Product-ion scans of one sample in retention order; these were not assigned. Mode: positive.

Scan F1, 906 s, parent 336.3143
+++ (> 20 %): 151.0974, 319.2861 | ++ (5–20 %): 152.1008, 257.2490, 303.2336, 320.2895 | + (≤ 5 %): 169.1961, 304.2371

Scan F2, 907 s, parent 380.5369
+++ (> 20 %): 195.1239, 341.2683, 363.3126, 364.3159 | ++ (5–20 %): 177.1132, 212.1830, 257.2490 | + (≤ 5 %): 196.1272, 319.2652, 319.2862, 336.3129, 342.2716

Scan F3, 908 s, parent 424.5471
+++ (> 20 %): 407.3390, 408.3423 | ++ (5–20 %): 177.1132, 239.1503, 257.2490, 301.2755, 363.3126, 380.3395, 422.2981 | + (≤ 5 %): 190.1696, 195.1237, 221.1396, 240.1536, 341.2682, 380.3329, 409.3460, 422.9979

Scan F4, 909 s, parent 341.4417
+++ (> 20 %): 176.9695, 177.1132, 301.2756

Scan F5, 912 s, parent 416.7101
+++ (> 20 %): 335.2600, 367.2864, 368.2897 | ++ (5–20 %): 245.2277, 263.2385, 311.2600, 317.2494, 321.2806, 323.2599, 336.2632, 349.2761, 351.2914, 353.2708, 369.2657, 373.2972, 399.3129, 407.2791, 415.0449

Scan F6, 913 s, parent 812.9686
+++ (> 20 %): 313.2755, 367.2864, 539.2913, 540.2948, 551.5064, 552.5098, 569.5170 | ++ (5–20 %): 183.8366, 263.2383, 270.8556, 271.1901, 314.2788, 315.2548, 331.2861, 335.2601, 373.2970, 465.2544, 570.5206

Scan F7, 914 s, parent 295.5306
+++ (> 20 %): 149.1333, 161.1334, 163.1491, 175.1492, 189.1649, 245.2278, 263.2385 | ++ (5–20 %): 176.9694

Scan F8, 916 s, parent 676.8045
+++ (> 20 %): 484.4751, 500.4701, 501.4735 | ++ (5–20 %): 166.8243, 466.4644, 482.4595, 485.4785, 658.4923, 674.5243 | + (≤ 5 %): 176.9694, 502.4767, 659.4957

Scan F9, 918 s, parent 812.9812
+++ (> 20 %): 313.2755, 539.2914, 540.2949, 551.5065, 552.5097, 569.5172 | ++ (5–20 %): 245.2280, 270.8556, 283.2648, 298.3486, 312.2913, 314.2789, 331.2861, 335.2575, 349.2732, 383.3180, 465.2546, 570.5204

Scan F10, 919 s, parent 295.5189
+++ (> 20 %): 161.1334, 163.1490, 175.1492, 176.9694, 189.1649, 245.2278, 263.2385 | ++ (5–20 %): 149.1334, 283.2649

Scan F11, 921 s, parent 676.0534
+++ (> 20 %): 484.4751, 485.4785, 500.4701, 501.4734 | ++ (5–20 %): 166.8243, 466.4644, 482.4594, 486.4817, 502.4769, 656.5131, 658.4924, 674.5240 | + (≤ 5 %): 176.9694, 298.3484, 321.2802, 657.5174, 659.4945

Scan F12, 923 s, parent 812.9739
+++ (> 20 %): 313.2755, 539.2914, 540.2947, 551.5065, 552.5099, 569.5170 | ++ (5–20 %): 263.2385, 270.8556, 295.2650, 314.2789, 331.2862, 349.2732, 420.3342, 421.2946, 465.2543, 481.3165, 570.5205, 676.5033

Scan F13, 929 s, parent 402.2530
+++ (> 20 %): 321.2443, 339.2549, 340.2582, 353.2707 | ++ (5–20 %): 303.2336, 322.2477, 333.2807, 351.2914, 354.2740 | + (≤ 5 %): 201.1618, 263.2386, 304.2369, 319.2650, 334.2841, 349.2733, 352.2948, 369.3018, 383.3179

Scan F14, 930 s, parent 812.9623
+++ (> 20 %): 313.2755, 321.2444, 339.2548, 539.2913, 540.2949, 551.5063, 569.5171 | ++ (5–20 %): 270.8556, 271.1900, 314.2789, 331.2861, 340.2584, 354.2741, 465.2539, 552.5098, 553.5128, 570.5208, 777.5237

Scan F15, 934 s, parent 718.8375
+++ (> 20 %): 528.5016, 529.5051 | ++ (5–20 %): 176.1683, 530.5084, 700.5395 | + (≤ 5 %): 264.2516, 510.4909, 528.4803, 528.5228, 701.5432

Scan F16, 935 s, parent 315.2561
+++ (> 20 %): 205.1963, 215.1807, 223.2069, 301.2391 | ++ (5–20 %): 149.1334, 206.1997, 224.2103, 233.1914, 251.2020, 255.2333, 283.2285, 302.2424 | + (≤ 5 %): 151.1127, 187.1492, 216.1841, 269.2127, 313.2368, 313.2757

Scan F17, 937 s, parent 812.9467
+++ (> 20 %): 313.2755, 539.2914, 540.2949, 551.5063, 552.5100, 569.5172 | ++ (5–20 %): 176.9695, 270.8556, 271.1898, 314.2788, 331.2863, 465.2542, 570.5201, 777.5203

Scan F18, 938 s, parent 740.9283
+++ (> 20 %): 246.8461, 247.1806, 370.2677, 733.2524 | ++ (5–20 %): 148.1079, 176.9694, 185.1345, 370.7696, 551.5063, 734.2385

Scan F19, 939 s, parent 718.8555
+++ (> 20 %): 528.5017, 529.5052 | ++ (5–20 %): 176.1683, 530.5085, 700.5396 | + (≤ 5 %): 264.2516, 510.4908, 528.4805, 528.5230, 701.5432

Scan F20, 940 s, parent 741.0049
+++ (> 20 %): 246.8461, 528.5018, 529.5058 | ++ (5–20 %): 247.1806, 370.2677, 733.2533 | + (≤ 5 %): 176.9695, 185.1346, 264.2512, 370.7699, 371.1035, 510.4912, 528.4804, 528.5230

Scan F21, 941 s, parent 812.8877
+++ (> 20 %): 528.5016 | ++ (5–20 %): 176.1683, 264.2512, 313.2755, 529.5051, 539.2914, 551.5064, 569.5172, 740.5325 | + (≤ 5 %): 270.8557, 314.2789, 465.2540, 528.4805, 528.5229, 540.2948, 552.5099, 570.5205

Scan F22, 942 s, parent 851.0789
+++ (> 20 %): 355.0719, 356.0711, 371.1034, 445.1225, 503.1103, 815.2186, 816.2191, 817.2171 | ++ (5–20 %): 297.0842, 299.0634, 357.0686, 372.1023, 389.1140, 429.0910, 446.1216, 519.1415, 577.1298, 818.2171

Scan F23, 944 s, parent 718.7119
+++ (> 20 %): 528.5016, 529.5051 | ++ (5–20 %): 176.1683, 429.0912, 530.5084, 700.5396 | + (≤ 5 %): 264.2515, 371.1034, 430.0899, 445.1225, 510.4908, 528.4803, 528.5229, 701.5431

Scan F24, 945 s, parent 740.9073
+++ (> 20 %): 246.8461, 247.1805, 371.1034, 718.5507 | ++ (5–20 %): 176.9695, 338.3436, 370.2680, 430.0909, 430.3556, 510.4917, 719.3678, 733.2498

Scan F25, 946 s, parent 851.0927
+++ (> 20 %): 355.0719, 356.0713, 371.1034, 445.1225, 503.1102, 718.5503, 815.2184, 816.2190, 817.2170 | ++ (5–20 %): 299.0634, 357.0686, 372.1025, 389.1140, 429.0912, 446.1213, 519.1418, 740.5330, 818.2169

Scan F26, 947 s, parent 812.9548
+++ (> 20 %): 313.2755, 539.2913, 540.2950, 551.5063, 552.5096, 569.5170 | ++ (5–20 %): 176.9695, 270.8555, 271.1902, 314.2788, 331.2864, 355.0722, 373.1001, 465.2539, 541.2980, 570.5208, 740.5327

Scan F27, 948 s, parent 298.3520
+++ (> 20 %): 298.3485 | ++ (5–20 %): 149.1334, 247.2435, 265.2541 | + (≤ 5 %): 149.1745, 163.1490, 176.9695

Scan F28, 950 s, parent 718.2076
+++ (> 20 %): 429.0911, 528.5016, 529.5051 | ++ (5–20 %): 176.1682, 355.0720, 371.1034, 430.0900, 431.0880, 445.1226, 510.4908, 530.5083, 667.1802, 700.5399 | + (≤ 5 %): 297.0842, 372.1024, 446.1211, 681.1959, 716.2336

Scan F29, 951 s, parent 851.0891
+++ (> 20 %): 355.0719, 356.0712, 371.1034, 389.1140, 429.0912, 445.1226, 503.1102, 529.5052, 815.2184, 816.2189, 817.2171 | ++ (5–20 %): 299.0634, 357.0686, 372.1025, 446.1212, 519.1417, 577.1298, 818.2166

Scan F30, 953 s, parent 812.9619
+++ (> 20 %): 313.2755, 539.2913, 540.2947, 551.5064, 552.5094, 569.5173 | ++ (5–20 %): 176.9695, 270.8555, 271.1900, 314.2788, 331.2863, 465.2543, 570.5206

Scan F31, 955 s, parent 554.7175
+++ (> 20 %): 371.1034, 372.1024 | ++ (5–20 %): 223.0649, 355.0719, 372.1083, 373.1002, 409.2948 | + (≤ 5 %): 299.0635, 351.2526, 356.0712, 357.0687, 374.0991, 519.1413

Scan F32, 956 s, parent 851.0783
+++ (> 20 %): 355.0719, 356.0712, 371.1033, 389.1138, 445.1226, 503.1103, 815.2186, 816.2189, 817.2172, 818.2170 | ++ (5–20 %): 299.0634, 357.0687, 372.1024, 372.1074, 429.0912, 446.1211, 519.1417, 577.1293

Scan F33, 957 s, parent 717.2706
+++ (> 20 %): 355.0719, 371.1034, 429.0911, 430.0898, 445.1226, 528.5015, 529.5049, 667.1799 | ++ (5–20 %): 223.0650, 297.0841, 372.1024, 373.1000, 431.0880, 446.1212, 447.1190, 668.1799, 681.1959, 682.1964

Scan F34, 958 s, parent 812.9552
+++ (> 20 %): 313.2755, 430.0909, 539.2913, 540.2947, 551.5063, 552.5099, 569.5169 | ++ (5–20 %): 176.9694, 223.0651, 270.8556, 271.1899, 314.2788, 331.2865, 446.1228, 465.2552, 570.5205, 777.5227

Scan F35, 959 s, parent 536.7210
+++ (> 20 %): 281.0528, 299.0634, 503.1102, 519.1415 | ++ (5–20 %): 300.0631, 301.0602, 415.0389, 504.1095, 505.1065, 520.1411, 521.1378 | + (≤ 5 %): 173.0482, 239.0964, 282.0524, 297.0841, 301.0647, 313.2755, 359.0305

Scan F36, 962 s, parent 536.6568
+++ (> 20 %): 281.0528, 299.0634, 300.0632, 503.1102, 519.1415 | ++ (5–20 %): 301.0602, 414.2719, 415.0391, 504.1095, 505.1067, 520.1411, 521.1379 | + (≤ 5 %): 173.0482, 239.0963, 282.0524, 283.0496, 297.0841, 359.0305

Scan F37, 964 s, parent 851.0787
+++ (> 20 %): 299.0635, 414.2720 | ++ (5–20 %): 207.1360, 300.0630, 355.0719, 815.2183 | + (≤ 5 %): 301.0602, 356.0712, 371.1033, 445.1224, 503.1101, 804.5515, 816.2183, 817.2168

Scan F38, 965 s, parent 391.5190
+++ (> 20 %): 149.0242, 167.0349 | ++ (5–20 %): 150.0276 | + (≤ 5 %): 168.0382, 261.1501, 279.1607

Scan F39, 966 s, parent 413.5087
+++ (> 20 %): 391.2867 | ++ (5–20 %): 149.0242, 167.0349, 301.1428, 392.2900 | + (≤ 5 %): 168.0383

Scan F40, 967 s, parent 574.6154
+++ (> 20 %): 149.0242, 167.0349, 313.2755, 331.2862, 332.2895, 539.2914 | ++ (5–20 %): 314.2788, 391.2866, 414.2721, 540.2946 | + (≤ 5 %): 176.9694, 541.2977, 557.3015

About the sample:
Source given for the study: environmental samples
Method: laboratory 23
Extract: PPL solid-phase extraction
Material: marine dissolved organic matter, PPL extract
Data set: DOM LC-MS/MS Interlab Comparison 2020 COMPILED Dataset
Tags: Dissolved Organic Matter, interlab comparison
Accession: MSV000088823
